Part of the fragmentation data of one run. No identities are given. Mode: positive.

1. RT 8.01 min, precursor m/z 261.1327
213.8685 6
221.0701 10
236.8929 12
238.9156 7
261.1310 100

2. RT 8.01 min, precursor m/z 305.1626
133.9743 43
145.9643 76
184.8884 86
192.1785 76
213.0876 42
218.9350 55
222.1228 79
227.1985 64
229.2050 68
266.1441 98
303.1339 80
303.2978 100

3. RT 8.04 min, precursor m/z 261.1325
103.0771 12
241.9230 10
244.7316 4
254.9113 8
255.9022 15
261.1320 100

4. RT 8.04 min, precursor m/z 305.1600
137.1108 14
163.0664 6
218.8889 10
229.0615 12
233.8571 10
245.8857 8
280.9056 12
286.8131 10
303.1437 10
303.1812 2
305.1566 100

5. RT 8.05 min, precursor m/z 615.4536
133.0867 40
246.8642 37
311.3033 39
312.2992 33
385.2495 34
412.1498 51
413.2038 45
427.3548 33
453.8163 47
474.8293 43
482.7516 37
613.4251 100
613.4825 37
613.7388 34

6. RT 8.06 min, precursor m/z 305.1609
162.9044 53
162.9325 34
253.9082 51
269.8676 30
282.9083 100
285.2345 57

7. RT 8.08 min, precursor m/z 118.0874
117.0768 15
118.0655 19
118.0866 100

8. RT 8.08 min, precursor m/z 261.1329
179.1189 13
220.8694 11
238.8729 3
255.9161 19
261.1304 100

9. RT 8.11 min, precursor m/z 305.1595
184.8865 11
218.1871 4
229.8921 11
245.8833 7
281.8987 6
305.1593 100

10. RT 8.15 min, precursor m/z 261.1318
86.0604 18
152.0854 10
174.8992 11
220.8821 10
233.1669 4
236.9067 8
237.9809 20
255.9086 8
256.8978 9
261.1343 100

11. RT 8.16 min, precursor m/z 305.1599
164.9033 10
215.8895 8
246.1672 8
261.8951 2
283.8953 9
285.2705 6
285.7644 7
286.1387 10
286.2848 9
303.1978 5
305.1590 100

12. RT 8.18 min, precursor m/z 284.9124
93.0692 42
192.8745 64
198.9920 34
205.1543 86
216.9183 41
239.8706 100
239.9009 51
240.8967 68
243.9429 100
245.1723 67
261.8834 49
267.2747 57
268.1902 55

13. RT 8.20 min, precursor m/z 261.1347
175.9005 9
221.9038 10
233.8987 14
237.8985 7
238.9164 5
261.1350 100

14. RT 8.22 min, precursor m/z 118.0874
117.9618 12
118.0859 100

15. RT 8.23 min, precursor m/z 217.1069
216.1394 19
217.1062 100

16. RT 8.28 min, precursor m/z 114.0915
114.0910 100

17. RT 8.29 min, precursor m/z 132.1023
85.0418 76
86.0953 64
97.9554 57
98.0025 100
111.0254 30
115.9650 17
116.9741 48
117.9586 67
118.9670 76

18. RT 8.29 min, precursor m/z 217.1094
200.9285 22
217.1067 100

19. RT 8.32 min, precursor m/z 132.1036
86.0949 37
98.0027 50
98.9626 25
115.9622 100
132.1001 77

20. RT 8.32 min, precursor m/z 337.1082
153.1259 22
190.9014 18
208.9068 23
215.2261 4
252.8355 15
258.8606 19
302.9322 18
308.8996 18
337.1043 100

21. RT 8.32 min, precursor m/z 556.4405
95.0846 28
185.8905 28
209.0084 21
240.8822 18
244.8958 23
277.8973 21
279.2073 21
297.2732 22
334.2722 30
352.2758 20
536.6765 16
537.1833 17
553.4120 30
556.4343 100

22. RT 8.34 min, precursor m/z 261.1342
175.0820 10
192.8740 12
210.8780 7
235.9080 9
239.8969 11
252.8519 8
254.9028 9
259.1517 12
261.1313 100

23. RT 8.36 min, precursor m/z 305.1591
221.8720 11
237.8946 20
244.0046 9
246.9015 10
253.9213 12
263.8883 10
265.0500 10
280.9066 18
281.8993 7
283.1695 16
287.1375 13
299.9941 12
303.1965 9
305.1578 100

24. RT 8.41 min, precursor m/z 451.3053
80.9473 14
240.2290 12
284.8217 26
371.7862 12
377.1493 18
393.3071 16
451.3069 100

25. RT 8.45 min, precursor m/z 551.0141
95.0239 43
97.0665 65
221.0746 44
352.8491 47
361.8622 47
493.1762 48
528.4914 74
528.9986 50
537.0026 100
538.0009 83
538.5062 55
539.4946 96
540.4877 48
548.4824 53

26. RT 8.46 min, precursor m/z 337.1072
139.1467 23
177.0003 14
184.8896 6
232.8982 18
279.1367 13
301.3227 4
321.3193 19
335.1829 29
337.1112 100

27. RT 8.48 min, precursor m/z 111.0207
97.0090 44
109.0183 100

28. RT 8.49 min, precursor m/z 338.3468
103.0776 78
142.1236 71
146.0990 61
175.1758 100
190.9027 60
199.1952 59
254.0941 43
265.1480 13
320.1521 71
321.3221 45
322.3066 68

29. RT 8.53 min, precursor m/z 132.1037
86.1095 38
97.0060 42
100.9571 43
115.9641 23
124.9619 24
132.1047 100

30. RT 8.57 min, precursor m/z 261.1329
80.9469 6
137.0743 8
159.0612 15
174.1067 7
178.1527 7
192.8900 6
202.8661 6
227.0833 7
233.9169 8
236.8936 4
237.8961 6
261.1347 100

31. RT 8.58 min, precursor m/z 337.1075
241.3049 9
270.8517 7
277.2142 8
291.3219 8
300.8044 7
317.1422 4
320.2963 6
337.1049 100

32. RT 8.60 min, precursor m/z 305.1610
148.9614 100
179.0805 16
269.9023 96
285.8492 75

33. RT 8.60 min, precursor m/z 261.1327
238.9174 8
243.9327 8
255.9036 5
259.1852 8
261.1313 100

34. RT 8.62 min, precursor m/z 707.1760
87.0824 6
137.1021 7
221.1387 6
291.2184 8
299.0821 6
367.8289 6
381.3917 5
419.2334 7
545.3938 6
652.4291 6
688.5423 8
690.4812 6
704.7128 7
707.1664 100

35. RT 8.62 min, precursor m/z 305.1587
107.0713 14
159.8580 11
196.0608 15
243.1349 14
247.0776 8
262.9090 11
303.1397 11
305.1570 100

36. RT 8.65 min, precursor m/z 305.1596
90.9782 6
118.9665 3
163.9104 7
240.8775 6
253.9200 7
262.8932 5
263.8588 3
263.9023 5
265.8871 3
281.8997 14
298.9048 5
305.1613 100

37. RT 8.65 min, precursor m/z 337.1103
121.1378 20
139.0368 24
167.0431 21
171.0867 8
187.0837 22
190.8989 9
200.0694 19
296.3174 3
335.1751 18
335.2693 29
337.1071 100

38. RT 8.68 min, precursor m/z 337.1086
162.9082 27
254.2484 13
294.9157 15
321.3168 28
335.1757 16
337.1078 100

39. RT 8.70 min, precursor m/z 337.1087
120.9746 20
151.1215 21
190.9065 25
205.1014 21
208.9494 21
209.1897 20
218.9808 23
227.0828 28
291.1332 23
335.1808 32
335.2146 21
337.1066 100

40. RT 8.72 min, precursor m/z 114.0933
97.0689 14
97.5074 2
114.0918 100

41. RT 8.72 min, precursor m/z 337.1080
116.1059 68
153.1299 100
168.0715 81
190.9092 62
191.9058 72
211.0673 65
234.8225 40
296.3362 52
319.9827 19
335.1599 20
335.2104 42

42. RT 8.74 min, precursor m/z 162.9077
122.1051 67
134.9728 62
162.9058 100

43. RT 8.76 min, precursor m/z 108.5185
90.5076 100
98.0089 99
99.5066 12
108.5208 74

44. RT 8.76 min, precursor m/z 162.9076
117.9499 100
122.0718 37
122.0858 42

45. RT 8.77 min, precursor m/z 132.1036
109.0161 45
116.9832 32
117.9934 31
126.9653 60
132.1046 100

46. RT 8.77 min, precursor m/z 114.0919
114.0580 12
114.0923 100
114.5617 3

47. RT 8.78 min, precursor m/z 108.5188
90.5082 68
98.0103 19
108.5158 100

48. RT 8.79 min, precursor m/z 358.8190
82.9453 60
150.1372 62
184.8848 50
190.9015 51
191.9027 50
195.2065 44
242.8461 18
274.1508 53
313.1947 100
324.0656 31
356.8603 86
357.1812 49
357.2307 59

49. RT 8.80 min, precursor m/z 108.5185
99.5080 100
108.5170 59

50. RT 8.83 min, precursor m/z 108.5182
108.0789 100

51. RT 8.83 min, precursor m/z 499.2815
164.9062 6
180.9167 10
181.0531 10
226.9495 19
284.8199 11
285.8146 10
340.8436 10
460.3336 10
473.1407 8
480.4375 7
497.3951 4
499.2766 100

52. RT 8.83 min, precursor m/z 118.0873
76.0739 28
118.0860 100

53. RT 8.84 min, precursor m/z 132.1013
86.0970 22
91.5048 24
99.5130 100
100.5121 57
108.5196 20
115.9629 18
132.1052 81

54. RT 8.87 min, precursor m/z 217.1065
173.1043 13
200.1054 17
217.1041 100

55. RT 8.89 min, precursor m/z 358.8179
82.9453 18
162.9095 41
190.9060 100
191.9008 28
199.2122 20
242.8639 20
315.1369 17
357.2296 27
357.2880 13

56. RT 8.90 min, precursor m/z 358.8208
121.1012 23
153.0262 38
190.9041 100
191.9046 66
208.9145 24
331.1042 17
340.8335 38
344.2058 20
356.2425 17

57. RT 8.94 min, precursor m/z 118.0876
118.0863 100
118.1066 17

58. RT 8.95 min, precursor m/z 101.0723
99.5240 6
101.0705 100

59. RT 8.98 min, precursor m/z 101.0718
101.0708 100
101.1072 23

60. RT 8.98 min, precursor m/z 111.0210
110.0143 8
110.0741 100
111.0683 69
111.0885 23

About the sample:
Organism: Homo sapiens
Instrument: maXis
Sample: extract: ethanol-water 1:1; method: C18 reverse phase, ESI positive, maXis; clinical group: healthy; material: facial skin swab
Data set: Shiseido skin samples
Accession: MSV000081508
